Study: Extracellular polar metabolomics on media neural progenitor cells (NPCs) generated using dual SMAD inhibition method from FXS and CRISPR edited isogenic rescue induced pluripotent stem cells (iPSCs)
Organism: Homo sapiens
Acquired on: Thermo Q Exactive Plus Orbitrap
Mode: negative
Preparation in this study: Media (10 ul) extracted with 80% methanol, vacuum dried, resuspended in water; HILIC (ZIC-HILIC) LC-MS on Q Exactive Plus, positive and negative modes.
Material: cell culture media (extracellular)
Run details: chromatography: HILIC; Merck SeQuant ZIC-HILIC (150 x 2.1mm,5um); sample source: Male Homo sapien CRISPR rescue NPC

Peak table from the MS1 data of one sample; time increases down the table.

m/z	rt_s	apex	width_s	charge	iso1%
439.114	110	1.6e5	7	1	25
323.190	110	1.0e5	9	1	17
517.091	110	9.2e4	9	1	26
367.216	110	8.1e4	7	-	-
117.055	110	6.1e4	9	-	-
220.084	110	5.8e4	14	-	-
321.174	110	5.6e4	9	-	-
275.169	111	8.6e4	9	-	-
283.138	111	8.5e4	6	-	-
126.027	112	7.7e4	48	-	-
283.111	112	6.9e4	10	-	-
293.143	112	6.1e4	9	1	24
279.127	112	7.1e4	7	-	-
79.956	113	1.5e5	7	-	-
239.060	113	1.3e5	13	-	-
148.039	113	7.7e4	12	-	-
141.029	113	6.4e4	9	-	-
281.143	113	6.2e4	7	-	-
252.073	113	1.5e5	7	-	-
253.217	115	2.5e5	12	1	19
297.244	115	1.5e5	13	1	27
353.049	115	1.2e5	13	-	-
255.088	115	1.2e5	9	2	34
497.168	115	1.1e5	12	1	29
251.096	115	1.0e5	6	-	-
249.153	115	9.7e4	7	-	-
279.233	115	9.2e4	13	1	16
447.135	115	9.2e4	9	1	28
157.013	115	6.1e4	9	-	-
305.176	115	5.9e4	7	-	-
277.185	115	5.8e4	35	-	-
126.030	115	5.7e4	6	-	-
269.131	115	2.9e5	7	1	17
249.078	116	1.7e5	10	2	19
295.228	116	1.5e5	10	1	24
268.068	116	9.5e4	9	-	-
106.043	116	7.4e4	6	-	-
73.016	116	6.7e4	9	-	-
299.259	116	6.4e4	14	-	-
186.041	116	6.2e4	7	-	-
